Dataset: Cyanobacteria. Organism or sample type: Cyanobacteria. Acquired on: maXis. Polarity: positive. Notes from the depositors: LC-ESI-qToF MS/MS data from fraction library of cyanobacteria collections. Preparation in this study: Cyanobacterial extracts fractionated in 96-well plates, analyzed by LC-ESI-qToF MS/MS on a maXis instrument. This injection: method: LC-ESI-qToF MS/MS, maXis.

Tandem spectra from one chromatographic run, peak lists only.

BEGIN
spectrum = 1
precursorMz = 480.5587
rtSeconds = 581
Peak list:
141.054,37.0%
215.075,35.6%
235.154,35.6%
242.277,37.0%
329.806,38.5%
347.248,42.2%
350.954,43.0%
439.315,100.0%
440.314,41.5%
453.267,35.6%
461.334,42.2%
467.371,36.3%
477.364,45.9%
478.342,53.3%
END

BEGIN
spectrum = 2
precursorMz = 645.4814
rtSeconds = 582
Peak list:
153.050,17.9%
171.075,19.6%
196.070,26.7%
204.147,17.5%
205.083,17.9%
319.222,18.6%
321.180,18.2%
333.276,100.0%
440.202,20.4%
442.337,18.2%
517.310,26.3%
642.920,22.1%
643.409,53.7%
643.445,51.2%
END

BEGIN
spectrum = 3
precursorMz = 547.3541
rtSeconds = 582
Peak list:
149.074,47.0%
249.148,100.0%
339.135,47.8%
355.227,45.2%
393.297,43.5%
434.323,65.2%
465.173,56.5%
468.347,61.7%
513.442,48.7%
544.361,61.7%
544.443,83.5%
545.350,63.5%
545.366,76.5%
545.419,46.1%
END

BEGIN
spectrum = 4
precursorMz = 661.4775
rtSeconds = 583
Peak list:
100.085,12.4%
133.107,16.9%
191.139,13.9%
290.103,14.4%
291.191,13.7%
319.221,16.6%
331.097,14.8%
375.246,16.6%
559.358,100.0%
560.363,36.2%
561.369,28.1%
643.403,14.8%
643.456,17.3%
659.444,39.3%
END

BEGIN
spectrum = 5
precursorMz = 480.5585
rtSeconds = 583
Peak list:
97.106,49.5%
208.206,54.4%
270.319,46.6%
279.161,46.6%
317.759,47.6%
326.749,51.5%
363.320,46.6%
381.259,48.5%
388.433,67.0%
440.319,59.2%
441.327,90.3%
477.316,100.0%
477.385,60.2%
478.323,61.2%
END

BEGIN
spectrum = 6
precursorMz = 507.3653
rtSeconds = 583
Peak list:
165.091,52.5%
200.113,33.2%
203.107,28.2%
217.128,30.9%
270.307,40.9%
382.358,29.3%
395.183,32.6%
428.356,32.1%
465.331,41.4%
466.331,30.9%
467.353,30.9%
505.345,83.4%
505.400,40.9%
507.358,100.0%
END

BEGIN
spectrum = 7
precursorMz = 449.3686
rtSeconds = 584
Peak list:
133.100,24.2%
135.065,26.9%
172.118,29.1%
276.197,36.3%
318.236,75.7%
323.228,61.4%
341.239,56.9%
377.262,24.7%
409.299,33.6%
430.319,25.1%
446.334,23.3%
447.147,22.9%
447.289,56.5%
447.343,100.0%
END

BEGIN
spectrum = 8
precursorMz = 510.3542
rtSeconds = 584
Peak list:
170.052,9.2%
189.090,9.9%
273.117,9.0%
285.280,14.6%
363.154,9.0%
372.219,14.5%
413.261,9.7%
463.312,10.4%
492.370,11.2%
500.367,9.5%
507.115,9.5%
507.368,26.9%
508.369,31.6%
508.581,100.0%
END

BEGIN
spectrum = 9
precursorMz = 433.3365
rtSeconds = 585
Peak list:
107.089,18.8%
125.132,37.4%
226.952,100.0%
317.249,30.9%
326.221,20.7%
338.045,18.2%
377.319,21.9%
395.333,46.9%
396.334,19.1%
413.350,19.8%
430.364,76.3%
431.297,22.5%
431.314,26.9%
431.366,64.2%
END

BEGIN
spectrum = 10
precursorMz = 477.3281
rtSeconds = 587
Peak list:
139.051,31.8%
153.058,57.8%
156.063,31.2%
166.055,37.7%
171.057,31.8%
256.289,33.1%
293.720,31.2%
317.281,28.6%
343.178,37.7%
350.258,29.2%
387.328,31.2%
435.203,29.9%
474.346,48.7%
475.321,100.0%
END

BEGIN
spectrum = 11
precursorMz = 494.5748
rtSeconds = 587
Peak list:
167.104,44.1%
195.886,39.0%
199.093,41.5%
222.916,39.0%
226.957,80.5%
242.279,58.5%
355.217,43.2%
358.144,42.4%
453.337,95.8%
454.334,100.0%
455.244,51.7%
478.548,55.1%
491.330,65.2%
492.550,58.5%
END

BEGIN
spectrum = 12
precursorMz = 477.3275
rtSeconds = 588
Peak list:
153.054,100.0%
171.068,54.8%
188.098,45.2%
217.202,49.6%
360.437,43.0%
365.190,48.2%
365.231,62.2%
413.268,42.2%
439.268,65.2%
454.824,40.7%
457.850,41.5%
475.276,48.2%
475.318,41.5%
475.368,51.1%
END

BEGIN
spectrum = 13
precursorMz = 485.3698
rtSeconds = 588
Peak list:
145.107,12.1%
336.021,8.5%
336.262,8.8%
370.187,8.1%
389.336,12.6%
441.209,10.6%
441.333,100.0%
442.336,58.4%
443.336,20.2%
463.337,9.2%
482.552,22.2%
482.788,9.2%
483.347,9.9%
483.386,12.6%
END

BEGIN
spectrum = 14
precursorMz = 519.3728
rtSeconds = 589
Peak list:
134.096,28.7%
173.169,26.5%
224.177,26.0%
230.135,30.4%
270.314,64.1%
300.998,31.5%
367.188,32.1%
367.238,27.6%
441.340,31.5%
442.336,51.4%
453.340,48.1%
493.280,28.7%
517.363,38.7%
519.368,100.0%
END

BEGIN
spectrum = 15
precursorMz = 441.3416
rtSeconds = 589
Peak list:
119.085,28.3%
122.062,31.6%
123.120,27.8%
165.092,70.1%
219.136,38.5%
226.947,43.8%
305.904,26.2%
329.242,30.5%
352.432,26.2%
365.298,29.9%
391.431,31.6%
409.362,35.3%
427.356,100.0%
439.234,33.7%
END

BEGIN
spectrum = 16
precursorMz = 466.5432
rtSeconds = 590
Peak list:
153.095,75.7%
214.249,91.4%
243.286,71.4%
246.008,68.6%
303.270,70.0%
324.853,68.6%
388.304,70.0%
425.323,68.6%
434.357,71.4%
454.323,85.7%
463.299,70.0%
463.336,100.0%
464.311,75.7%
464.353,81.4%
END

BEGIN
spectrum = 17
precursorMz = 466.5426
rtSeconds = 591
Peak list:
177.114,56.9%
194.088,53.7%
242.279,77.9%
254.100,62.1%
322.309,54.7%
333.699,66.3%
353.215,54.7%
361.174,65.3%
365.301,82.1%
424.048,53.7%
429.326,59.0%
454.341,100.0%
463.308,59.0%
464.365,81.0%
END

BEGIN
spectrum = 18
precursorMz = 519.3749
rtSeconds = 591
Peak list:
235.048,45.6%
269.872,52.6%
313.271,74.6%
404.306,58.8%
405.218,44.7%
415.374,48.2%
453.324,44.7%
455.338,64.0%
477.341,43.9%
481.333,100.0%
516.360,53.5%
517.232,64.0%
517.355,77.2%
517.432,47.4%
END

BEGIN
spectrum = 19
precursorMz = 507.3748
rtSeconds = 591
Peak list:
157.064,38.5%
159.998,30.8%
253.086,30.8%
254.252,32.9%
286.991,32.2%
301.219,36.4%
371.326,39.9%
441.328,59.4%
465.330,51.1%
504.408,34.3%
504.556,40.5%
504.837,35.0%
505.310,62.2%
505.353,100.0%
END

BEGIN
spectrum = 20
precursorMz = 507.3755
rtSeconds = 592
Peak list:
127.114,21.0%
135.086,23.8%
185.141,21.0%
227.136,22.0%
256.261,38.8%
256.306,23.4%
270.312,36.0%
288.923,23.4%
313.271,22.9%
441.334,100.0%
464.114,22.4%
479.433,21.5%
492.558,24.8%
505.348,26.6%
END

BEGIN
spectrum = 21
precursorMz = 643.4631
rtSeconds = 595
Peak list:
207.137,42.6%
234.149,100.0%
235.140,43.5%
320.151,52.2%
362.153,80.0%
362.931,43.5%
474.277,70.5%
530.594,42.6%
586.405,82.6%
587.409,73.9%
640.414,47.8%
640.904,46.1%
640.943,62.6%
641.441,52.2%
END

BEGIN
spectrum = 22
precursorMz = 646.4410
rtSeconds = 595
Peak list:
176.114,39.5%
218.129,36.2%
220.150,36.2%
226.949,100.0%
230.145,40.1%
234.155,40.8%
280.151,49.3%
313.277,38.2%
474.274,66.5%
586.409,64.5%
643.451,49.3%
644.066,37.5%
644.347,42.1%
644.407,86.2%
END

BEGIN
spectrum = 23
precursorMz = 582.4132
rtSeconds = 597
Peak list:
185.084,86.3%
231.174,72.7%
243.173,84.8%
325.237,100.0%
362.935,86.3%
440.746,81.8%
447.313,90.9%
469.245,72.7%
485.398,71.2%
513.380,77.3%
539.089,69.7%
579.462,75.7%
579.861,92.4%
580.468,84.8%
END

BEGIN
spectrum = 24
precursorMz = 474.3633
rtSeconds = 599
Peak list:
138.048,33.0%
166.043,30.8%
249.068,68.7%
305.129,62.1%
361.190,100.0%
362.200,32.4%
364.262,31.9%
417.256,42.9%
418.259,33.0%
453.334,35.2%
455.932,39.6%
472.345,42.3%
472.379,40.1%
472.488,43.4%
END

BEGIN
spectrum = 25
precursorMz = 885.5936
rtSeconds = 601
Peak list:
301.140,3.2%
413.266,29.4%
414.272,6.7%
494.564,16.9%
495.299,100.0%
495.565,9.9%
496.302,25.7%
496.578,3.6%
497.308,8.5%
END

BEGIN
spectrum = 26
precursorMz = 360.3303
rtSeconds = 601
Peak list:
123.117,37.5%
158.964,100.0%
177.124,41.4%
218.161,39.4%
226.953,35.6%
314.850,54.8%
317.188,36.5%
317.280,47.1%
329.275,47.1%
358.229,28.9%
358.309,32.7%
END

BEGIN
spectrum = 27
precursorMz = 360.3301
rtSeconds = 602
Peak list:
108.086,27.7%
146.075,27.7%
158.966,100.0%
160.033,21.1%
195.101,25.3%
226.952,80.7%
229.067,24.1%
257.105,33.1%
314.846,34.3%
316.787,22.3%
318.287,27.7%
358.147,22.3%
358.369,20.5%
END

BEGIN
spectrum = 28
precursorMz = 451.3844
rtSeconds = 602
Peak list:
111.085,9.6%
133.084,7.7%
210.112,7.7%
251.101,7.7%
301.138,11.5%
319.214,7.2%
369.230,7.2%
404.296,7.7%
408.343,7.7%
411.392,8.5%
412.487,8.5%
413.266,100.0%
413.340,8.7%
449.326,27.9%
END

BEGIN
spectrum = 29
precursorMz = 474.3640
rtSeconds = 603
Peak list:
153.054,66.9%
158.965,44.3%
209.123,42.6%
215.034,43.5%
249.071,55.6%
305.123,100.0%
329.216,47.8%
336.916,56.5%
361.186,76.5%
369.004,47.8%
393.306,54.8%
437.316,43.5%
472.336,87.8%
472.485,94.8%
END

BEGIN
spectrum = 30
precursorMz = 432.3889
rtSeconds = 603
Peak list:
109.102,44.3%
158.965,17.6%
159.121,18.3%
173.137,19.2%
176.116,16.7%
226.950,75.3%
252.190,17.6%
391.281,100.0%
392.288,34.4%
393.347,19.8%
411.357,41.2%
412.367,23.2%
429.365,16.7%
430.237,17.0%
END

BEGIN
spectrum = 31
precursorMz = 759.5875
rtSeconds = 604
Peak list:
153.053,4.5%
271.174,3.9%
280.165,3.9%
294.973,3.5%
364.858,4.4%
385.283,3.7%
391.281,100.0%
392.290,18.1%
393.292,11.6%
527.246,3.8%
614.282,4.0%
745.453,3.5%
756.502,3.8%
757.025,4.8%
END

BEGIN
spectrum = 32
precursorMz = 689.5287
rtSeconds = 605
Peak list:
134.098,69.4%
138.076,65.3%
193.086,80.6%
226.949,68.1%
228.039,65.3%
365.299,90.3%
385.255,80.6%
391.277,66.7%
402.343,75.0%
649.387,70.8%
662.458,81.9%
686.438,100.0%
687.343,87.5%
687.477,93.1%
END

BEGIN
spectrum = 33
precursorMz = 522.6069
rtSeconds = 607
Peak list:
145.107,35.8%
177.100,39.2%
189.117,32.4%
270.315,83.1%
289.172,50.7%
332.061,31.8%
351.812,31.8%
413.267,43.9%
453.337,55.4%
487.276,100.0%
488.273,36.5%
489.269,76.4%
520.204,54.7%
520.576,91.9%
END

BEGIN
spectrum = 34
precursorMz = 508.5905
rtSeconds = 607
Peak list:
97.006,63.9%
150.985,68.0%
282.151,68.0%
284.817,66.7%
292.167,66.7%
300.252,80.6%
334.807,68.0%
383.329,68.0%
395.721,72.2%
421.220,66.7%
439.388,63.9%
441.333,100.0%
482.858,75.0%
505.347,90.3%
END

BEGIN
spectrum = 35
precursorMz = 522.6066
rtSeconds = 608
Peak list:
211.093,31.9%
235.132,51.0%
252.868,44.0%
271.319,32.5%
320.865,38.9%
455.350,72.0%
456.124,33.1%
456.850,33.8%
465.851,38.2%
487.270,66.9%
519.369,44.6%
519.409,42.7%
519.831,47.1%
520.583,100.0%
END

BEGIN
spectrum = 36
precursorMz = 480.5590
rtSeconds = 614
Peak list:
138.058,45.0%
148.118,76.1%
153.058,56.9%
176.104,100.0%
222.110,61.5%
240.119,45.0%
294.242,54.1%
306.218,49.5%
346.377,59.6%
368.879,46.8%
413.267,73.4%
475.094,46.8%
477.325,45.9%
478.361,70.6%
END

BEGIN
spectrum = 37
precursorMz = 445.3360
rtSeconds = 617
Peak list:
176.104,67.0%
199.146,79.7%
203.136,53.2%
226.950,83.0%
229.203,64.9%
238.907,61.7%
275.169,57.4%
288.246,64.9%
299.270,54.2%
377.318,52.1%
389.355,54.2%
407.295,56.4%
411.361,100.0%
443.314,92.6%
END

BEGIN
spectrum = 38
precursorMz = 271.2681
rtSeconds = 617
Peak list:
71.101,40.7%
103.073,100.0%
117.093,67.4%
125.094,43.0%
127.156,70.9%
136.122,40.7%
149.128,44.2%
150.133,44.2%
153.119,47.7%
158.962,43.0%
160.126,41.9%
163.149,50.0%
269.130,47.7%
END

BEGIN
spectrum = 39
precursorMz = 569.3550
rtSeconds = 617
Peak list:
124.130,21.5%
158.967,39.2%
185.135,24.6%
219.860,22.4%
226.953,100.0%
248.125,22.0%
302.179,23.7%
348.134,22.0%
362.278,23.7%
362.928,47.8%
392.214,20.7%
430.917,28.4%
469.243,25.4%
567.395,24.1%
END

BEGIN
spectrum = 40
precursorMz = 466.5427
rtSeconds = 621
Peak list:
191.180,45.6%
226.951,57.9%
242.289,42.1%
308.287,39.5%
332.021,43.0%
411.732,41.2%
423.332,50.0%
427.286,67.6%
438.217,46.5%
443.142,41.2%
447.323,60.5%
449.417,43.9%
463.350,100.0%
464.378,52.6%
END

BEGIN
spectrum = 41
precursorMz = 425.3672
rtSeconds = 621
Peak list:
149.135,53.6%
157.106,71.4%
179.019,61.9%
199.149,67.8%
201.156,57.2%
265.198,52.4%
304.133,60.7%
357.143,77.4%
393.348,88.1%
407.255,64.3%
411.360,100.0%
422.398,57.2%
423.183,55.9%
423.359,57.2%
END

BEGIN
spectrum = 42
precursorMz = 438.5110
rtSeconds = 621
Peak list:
99.059,60.8%
115.883,75.7%
184.886,71.6%
212.207,59.5%
242.286,68.9%
283.774,63.5%
306.898,64.9%
357.143,62.2%
369.276,63.5%
371.166,100.0%
376.241,59.5%
378.262,63.5%
415.937,66.2%
436.412,64.9%
END

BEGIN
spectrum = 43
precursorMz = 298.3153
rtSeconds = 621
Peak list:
148.075,58.0%
159.962,55.1%
161.016,68.1%
183.097,53.6%
184.888,100.0%
191.180,68.1%
212.207,71.0%
218.932,60.9%
251.203,63.8%
252.879,65.2%
259.276,65.2%
284.190,68.1%
285.220,59.4%
296.162,78.2%
END

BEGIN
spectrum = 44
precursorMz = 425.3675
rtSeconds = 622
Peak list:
122.112,76.5%
123.117,70.6%
126.842,77.9%
149.130,69.1%
173.135,72.1%
185.016,69.1%
225.167,75.0%
229.200,70.6%
244.761,73.5%
281.876,70.6%
347.337,70.6%
422.222,94.1%
422.336,75.0%
423.265,100.0%
END

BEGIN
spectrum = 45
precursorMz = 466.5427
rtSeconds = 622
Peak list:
149.091,74.6%
223.132,100.0%
242.289,90.9%
265.966,80.0%
302.258,87.3%
360.297,100.0%
408.239,87.3%
426.427,78.2%
427.334,90.9%
428.372,80.0%
462.776,81.8%
463.338,80.0%
464.258,87.3%
464.326,96.4%
END

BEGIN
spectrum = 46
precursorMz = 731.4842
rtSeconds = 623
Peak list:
158.967,31.7%
261.141,14.2%
263.125,17.5%
361.196,35.3%
362.200,20.4%
417.260,100.0%
418.262,28.6%
494.560,18.8%
495.568,18.0%
541.386,14.9%
672.471,14.7%
727.443,19.7%
728.014,18.5%
729.464,32.0%
END

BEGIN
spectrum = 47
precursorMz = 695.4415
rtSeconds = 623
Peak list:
193.058,25.3%
226.951,38.4%
288.922,55.1%
339.194,28.8%
357.279,28.3%
358.215,30.8%
420.890,31.8%
424.896,57.1%
562.404,27.8%
633.456,28.3%
691.533,29.8%
692.465,100.0%
693.404,30.8%
693.469,40.9%
END

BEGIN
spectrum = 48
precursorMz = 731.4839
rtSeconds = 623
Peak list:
226.956,12.3%
263.128,13.3%
361.198,100.0%
362.196,32.5%
362.926,17.7%
405.274,13.2%
417.260,95.2%
418.261,30.2%
494.564,19.3%
524.827,16.8%
560.405,12.8%
713.447,20.7%
729.469,19.2%
729.546,13.5%
END

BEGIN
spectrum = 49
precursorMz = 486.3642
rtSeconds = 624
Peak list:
139.078,63.9%
144.930,54.2%
162.955,60.3%
171.088,63.9%
179.139,55.4%
203.107,55.4%
227.978,56.6%
261.018,59.1%
266.157,55.4%
353.897,57.8%
427.244,54.2%
446.359,68.7%
483.354,100.0%
484.341,77.1%
END

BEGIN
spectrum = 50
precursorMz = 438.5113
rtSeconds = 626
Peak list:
100.999,52.2%
117.109,56.7%
167.145,60.0%
226.948,48.9%
264.246,55.5%
301.218,53.3%
340.353,82.2%
356.135,51.1%
358.154,63.3%
362.338,76.7%
369.283,83.3%
371.162,100.0%
436.315,58.9%
436.480,50.0%
END

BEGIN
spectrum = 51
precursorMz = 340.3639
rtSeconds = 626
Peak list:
84.120,29.3%
118.968,22.9%
171.038,26.3%
199.148,20.0%
213.101,23.9%
240.234,20.5%
271.170,26.3%
283.281,20.0%
296.899,20.0%
307.193,21.9%
307.699,22.4%
337.707,20.0%
337.894,21.5%
338.347,100.0%
END

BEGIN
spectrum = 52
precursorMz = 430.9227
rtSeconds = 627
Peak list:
126.137,8.3%
131.085,9.4%
158.963,11.0%
161.128,7.9%
170.121,7.8%
189.166,9.7%
226.951,100.0%
268.268,7.9%
384.825,7.6%
389.818,10.1%
393.346,9.8%
411.364,8.5%
429.313,12.7%
429.372,10.4%
END

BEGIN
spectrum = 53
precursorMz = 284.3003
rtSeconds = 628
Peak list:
61.904,54.5%
103.942,46.6%
121.894,54.5%
139.116,53.4%
152.149,42.1%
178.097,46.6%
185.049,42.1%
240.790,60.2%
242.116,52.3%
243.111,47.7%
253.124,53.4%
261.891,100.0%
266.280,50.0%
281.777,48.8%
END

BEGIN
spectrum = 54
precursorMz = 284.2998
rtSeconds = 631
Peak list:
135.121,44.0%
159.980,54.0%
186.000,41.0%
195.034,37.0%
214.122,46.0%
218.094,53.0%
221.977,41.0%
243.884,41.0%
244.263,46.0%
261.891,100.0%
263.891,35.0%
266.280,41.0%
267.263,49.0%
277.905,42.0%
END

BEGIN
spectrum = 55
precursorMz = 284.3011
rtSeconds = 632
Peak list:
84.034,58.7%
101.017,80.9%
121.068,74.6%
210.894,100.0%
217.084,74.6%
217.128,68.3%
217.891,85.7%
233.200,74.6%
266.282,74.6%
266.785,69.9%
268.299,61.9%
269.179,66.7%
END

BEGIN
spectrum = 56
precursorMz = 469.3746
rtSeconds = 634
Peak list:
137.061,10.7%
310.309,8.6%
369.254,9.6%
385.189,8.2%
399.248,8.2%
404.982,7.8%
409.366,8.0%
410.349,7.8%
427.147,8.0%
430.092,8.2%
466.535,75.4%
467.349,15.2%
467.540,46.1%
469.368,100.0%
END

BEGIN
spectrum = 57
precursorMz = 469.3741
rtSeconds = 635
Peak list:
226.953,20.1%
242.243,9.9%
297.325,10.4%
336.933,16.3%
343.237,11.3%
360.184,10.6%
360.331,9.7%
403.329,9.9%
466.534,100.0%
466.820,20.5%
467.290,22.3%
467.347,19.7%
467.379,18.3%
467.538,67.6%
END

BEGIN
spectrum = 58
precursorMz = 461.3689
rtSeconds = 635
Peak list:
155.966,65.8%
158.963,97.4%
180.067,57.9%
226.957,72.4%
347.166,57.9%
419.169,60.6%
419.324,96.1%
431.955,61.9%
458.316,72.4%
458.391,57.9%
459.239,59.2%
459.344,69.8%
459.378,100.0%
459.442,68.4%
END

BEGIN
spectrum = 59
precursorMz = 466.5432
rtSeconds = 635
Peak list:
141.014,58.1%
186.095,52.4%
217.160,54.2%
240.099,39.0%
259.914,40.9%
310.958,39.0%
352.395,41.9%
366.331,42.8%
423.253,41.9%
427.990,47.6%
429.370,50.5%
463.341,83.8%
463.352,48.5%
464.344,100.0%
END

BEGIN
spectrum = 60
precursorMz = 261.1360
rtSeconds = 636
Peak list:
129.985,75.0%
188.988,69.2%
193.116,69.2%
201.088,86.6%
207.151,84.6%
235.118,100.0%
245.191,80.8%
259.109,61.5%
259.286,53.9%
END

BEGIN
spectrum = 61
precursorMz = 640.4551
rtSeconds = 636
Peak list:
185.205,65.0%
226.957,62.7%
230.095,63.9%
283.254,66.3%
323.126,71.1%
352.913,61.4%
362.914,77.1%
440.089,69.9%
505.350,62.7%
505.851,61.4%
506.361,61.4%
533.390,60.2%
637.465,84.3%
638.519,100.0%
END

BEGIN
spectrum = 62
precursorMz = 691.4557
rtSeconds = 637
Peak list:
190.096,21.8%
205.086,28.2%
223.098,34.3%
226.950,29.3%
233.078,19.3%
237.108,28.2%
251.091,100.0%
261.108,21.1%
361.233,27.5%
407.164,28.9%
631.417,45.4%
632.416,27.5%
689.489,24.3%
689.508,25.4%
END

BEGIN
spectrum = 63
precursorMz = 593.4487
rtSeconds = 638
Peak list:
138.028,25.0%
181.046,15.4%
211.059,30.1%
226.951,13.6%
235.128,14.9%
320.865,18.2%
379.240,19.8%
449.324,18.7%
450.323,24.4%
451.332,17.6%
575.432,15.2%
590.451,22.2%
591.386,100.0%
591.506,16.3%
END

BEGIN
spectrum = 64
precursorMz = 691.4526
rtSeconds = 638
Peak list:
205.089,71.8%
226.946,34.7%
233.082,33.3%
251.091,98.1%
263.161,32.4%
269.103,53.1%
325.163,38.5%
519.289,48.8%
579.310,69.0%
631.416,79.8%
632.416,42.7%
688.399,33.8%
688.481,45.1%
689.496,100.0%
END

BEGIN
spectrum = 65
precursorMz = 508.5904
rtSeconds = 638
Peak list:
177.126,47.1%
203.127,47.1%
227.961,48.1%
249.125,51.0%
269.316,52.9%
270.319,67.3%
389.335,100.0%
439.145,66.4%
441.296,49.1%
469.367,77.9%
492.552,64.4%
505.412,85.6%
506.439,67.3%
506.569,71.2%
END

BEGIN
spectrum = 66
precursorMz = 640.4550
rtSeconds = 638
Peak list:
345.248,62.1%
363.237,55.8%
370.167,52.6%
396.212,62.1%
466.666,56.9%
541.353,66.3%
559.370,54.7%
621.488,69.5%
636.693,58.9%
637.455,56.9%
638.413,100.0%
638.461,62.1%
638.506,58.9%
638.608,71.6%
END

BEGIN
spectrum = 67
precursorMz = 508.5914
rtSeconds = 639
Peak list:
284.810,43.6%
306.891,66.6%
334.803,41.9%
344.074,41.0%
370.995,44.4%
373.206,41.0%
374.876,41.0%
407.387,46.1%
437.372,41.9%
441.295,93.2%
479.323,50.4%
505.359,100.0%
506.346,53.8%
506.564,57.2%
END

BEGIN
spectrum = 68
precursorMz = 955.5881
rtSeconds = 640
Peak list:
151.073,9.7%
226.954,17.8%
243.946,8.6%
360.183,8.5%
385.236,9.3%
430.920,14.3%
494.565,13.7%
495.565,8.3%
505.372,9.3%
550.838,8.1%
664.944,9.7%
953.552,10.9%
954.068,11.3%
955.574,100.0%
END

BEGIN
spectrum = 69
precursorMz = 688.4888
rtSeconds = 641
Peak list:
187.075,42.4%
205.084,40.2%
223.095,43.9%
226.949,34.7%
251.092,100.0%
252.093,25.8%
269.103,36.2%
308.145,26.2%
576.351,35.1%
631.416,51.3%
685.439,56.1%
686.465,37.6%
686.588,32.5%
688.482,52.4%
END

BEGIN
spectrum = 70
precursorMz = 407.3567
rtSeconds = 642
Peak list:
135.007,51.3%
195.134,48.7%
226.947,96.1%
239.045,79.0%
284.290,50.0%
293.246,75.0%
320.856,59.2%
340.162,61.8%
360.187,50.0%
371.336,52.6%
389.355,59.2%
405.179,51.3%
405.257,63.1%
405.369,100.0%
END

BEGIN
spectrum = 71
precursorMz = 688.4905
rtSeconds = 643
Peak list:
177.089,30.6%
205.085,38.8%
233.082,26.2%
251.093,60.5%
269.100,70.7%
308.157,27.4%
445.245,28.1%
571.392,34.4%
621.465,47.0%
631.415,30.9%
632.418,32.2%
685.443,31.5%
686.444,29.7%
688.481,100.0%
END

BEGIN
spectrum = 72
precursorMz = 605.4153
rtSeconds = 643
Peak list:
165.124,36.9%
185.076,36.2%
206.139,40.0%
225.077,60.0%
247.176,36.2%
273.143,39.2%
273.183,51.6%
299.150,36.2%
321.141,49.2%
381.155,40.0%
433.262,51.6%
493.277,100.0%
545.390,41.5%
603.398,87.7%
END

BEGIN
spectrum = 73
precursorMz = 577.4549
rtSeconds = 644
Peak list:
121.039,56.5%
226.946,75.0%
320.243,51.1%
345.304,52.2%
374.876,100.0%
375.219,55.4%
430.335,63.0%
442.871,79.4%
508.841,51.1%
518.685,51.1%
526.828,56.5%
562.594,63.0%
574.409,78.3%
575.424,82.6%
END

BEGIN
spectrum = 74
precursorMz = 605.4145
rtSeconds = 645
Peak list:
131.087,25.2%
184.887,30.8%
197.081,50.0%
207.064,35.9%
221.124,25.2%
225.075,100.0%
321.131,31.2%
322.125,29.9%
333.185,26.9%
381.152,57.3%
459.733,26.5%
493.274,49.1%
602.432,32.9%
603.432,72.7%
END

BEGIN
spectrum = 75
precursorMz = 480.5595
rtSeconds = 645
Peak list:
161.079,75.0%
179.997,75.0%
197.026,60.5%
206.990,60.5%
226.956,68.4%
228.271,100.0%
256.303,92.1%
353.108,65.8%
437.336,72.4%
441.292,82.9%
443.333,85.5%
455.103,64.5%
478.282,61.9%
478.373,72.4%
END

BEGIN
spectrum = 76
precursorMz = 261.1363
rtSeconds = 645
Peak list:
128.104,83.1%
188.991,74.6%
203.107,100.0%
232.880,61.0%
235.890,67.8%
236.018,62.7%
245.159,62.7%
248.131,52.5%
258.287,76.3%
END

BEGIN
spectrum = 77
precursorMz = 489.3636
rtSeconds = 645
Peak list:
139.107,49.4%
182.897,50.5%
184.989,65.6%
222.108,53.8%
243.054,50.5%
243.101,54.8%
288.921,73.1%
401.182,52.7%
408.355,62.4%
448.139,59.1%
485.786,71.0%
486.363,92.5%
487.094,51.6%
487.367,100.0%
END

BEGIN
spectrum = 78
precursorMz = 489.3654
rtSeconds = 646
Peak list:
226.949,100.0%
279.157,40.2%
288.918,59.8%
289.151,45.9%
352.084,41.0%
357.134,43.4%
377.259,49.2%
408.700,44.3%
452.356,45.1%
466.239,41.0%
485.225,43.4%
487.264,46.7%
487.328,58.2%
487.362,90.2%
END

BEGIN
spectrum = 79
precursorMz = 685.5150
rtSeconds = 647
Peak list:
137.023,28.1%
165.060,26.6%
226.084,29.6%
260.125,27.6%
269.087,27.6%
308.150,73.9%
388.142,26.1%
404.212,26.1%
508.601,28.1%
516.331,28.6%
557.341,100.0%
621.468,40.9%
683.432,38.4%
683.494,44.4%
END

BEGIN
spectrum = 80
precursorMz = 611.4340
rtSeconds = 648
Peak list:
149.093,37.9%
158.969,43.6%
175.074,41.1%
178.118,37.9%
223.128,40.3%
253.870,39.5%
282.324,40.3%
383.191,37.9%
498.313,88.7%
537.194,40.3%
548.391,47.6%
608.406,64.5%
609.379,42.7%
609.418,100.0%
END

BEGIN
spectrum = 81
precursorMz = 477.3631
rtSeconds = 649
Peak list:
136.021,38.0%
151.151,38.8%
226.953,55.4%
247.169,38.8%
264.120,43.8%
359.729,41.3%
367.896,38.0%
377.302,61.1%
411.118,38.8%
412.357,42.2%
459.338,46.3%
475.327,100.0%
475.372,60.3%
475.404,65.3%
END

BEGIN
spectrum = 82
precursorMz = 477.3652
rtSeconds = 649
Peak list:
132.985,39.6%
158.965,41.4%
164.154,40.5%
206.087,53.2%
228.237,40.5%
228.950,41.4%
242.921,40.5%
299.060,41.4%
349.963,40.5%
351.274,41.4%
432.376,45.9%
432.959,43.2%
474.361,75.6%
475.330,100.0%
END

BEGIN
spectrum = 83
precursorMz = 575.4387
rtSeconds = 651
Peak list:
146.123,27.8%
199.098,30.8%
211.047,28.4%
326.249,28.4%
326.875,25.4%
337.098,26.0%
371.167,34.9%
516.563,29.0%
519.452,25.4%
569.871,25.4%
570.612,32.5%
572.429,25.4%
573.407,100.0%
573.489,26.6%
END

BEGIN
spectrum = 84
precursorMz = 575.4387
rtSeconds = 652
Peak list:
158.965,50.0%
235.927,52.8%
291.196,46.3%
292.205,45.4%
306.896,77.8%
333.269,50.0%
355.186,48.1%
419.292,64.8%
443.892,44.5%
480.448,54.6%
507.135,66.7%
555.584,53.7%
572.357,45.4%
573.394,100.0%
END

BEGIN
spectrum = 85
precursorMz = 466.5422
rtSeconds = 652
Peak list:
138.062,35.9%
145.069,51.1%
158.966,39.7%
181.089,34.3%
226.948,45.0%
252.877,38.9%
265.954,32.1%
383.247,33.6%
416.432,35.1%
422.885,33.6%
429.365,50.4%
464.258,35.1%
464.339,38.9%
464.517,100.0%
END

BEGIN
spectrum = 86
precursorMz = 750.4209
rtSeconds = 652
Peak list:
226.952,25.1%
312.173,10.4%
362.927,12.6%
494.561,22.2%
496.564,11.2%
709.382,100.0%
710.385,42.6%
711.382,61.7%
712.380,33.6%
731.452,12.4%
746.847,41.8%
747.854,29.9%
748.691,11.2%
748.860,18.9%
END

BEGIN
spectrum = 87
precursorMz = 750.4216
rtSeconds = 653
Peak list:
226.949,18.5%
693.352,9.3%
694.348,7.4%
695.345,7.5%
709.377,100.0%
709.479,9.1%
710.380,48.6%
711.379,37.8%
711.452,8.0%
712.380,32.3%
746.845,12.6%
747.843,15.3%
748.521,12.3%
748.851,9.2%
END

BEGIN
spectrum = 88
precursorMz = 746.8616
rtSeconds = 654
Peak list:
158.962,6.3%
226.954,13.5%
271.124,6.3%
351.259,6.5%
394.281,6.5%
465.248,7.2%
494.567,16.5%
524.824,9.3%
693.346,8.8%
695.350,8.1%
704.380,7.4%
709.381,100.0%
710.377,34.7%
711.376,11.9%
END

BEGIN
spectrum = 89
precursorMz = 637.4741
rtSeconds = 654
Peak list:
117.092,18.5%
125.018,20.6%
214.150,29.5%
226.952,100.0%
282.324,18.5%
389.229,18.9%
430.911,35.9%
493.351,24.6%
498.903,69.7%
507.365,44.8%
569.304,19.9%
612.197,21.0%
634.410,22.8%
635.454,93.9%
END

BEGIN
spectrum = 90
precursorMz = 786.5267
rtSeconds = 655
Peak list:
122.094,58.1%
226.951,100.0%
279.084,47.5%
282.147,86.8%
297.095,76.9%
300.153,53.7%
311.147,45.6%
346.163,91.2%
347.170,53.1%
614.359,65.0%
617.404,60.0%
674.452,44.4%
677.435,60.6%
726.484,75.6%
END

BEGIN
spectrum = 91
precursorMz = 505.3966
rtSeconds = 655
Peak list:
148.984,59.3%
184.891,100.0%
217.157,59.3%
235.136,61.6%
256.299,70.9%
304.337,70.9%
320.864,77.9%
371.164,98.8%
375.278,59.3%
441.304,65.1%
462.356,64.0%
464.386,86.0%
496.329,73.2%
503.412,81.4%
END
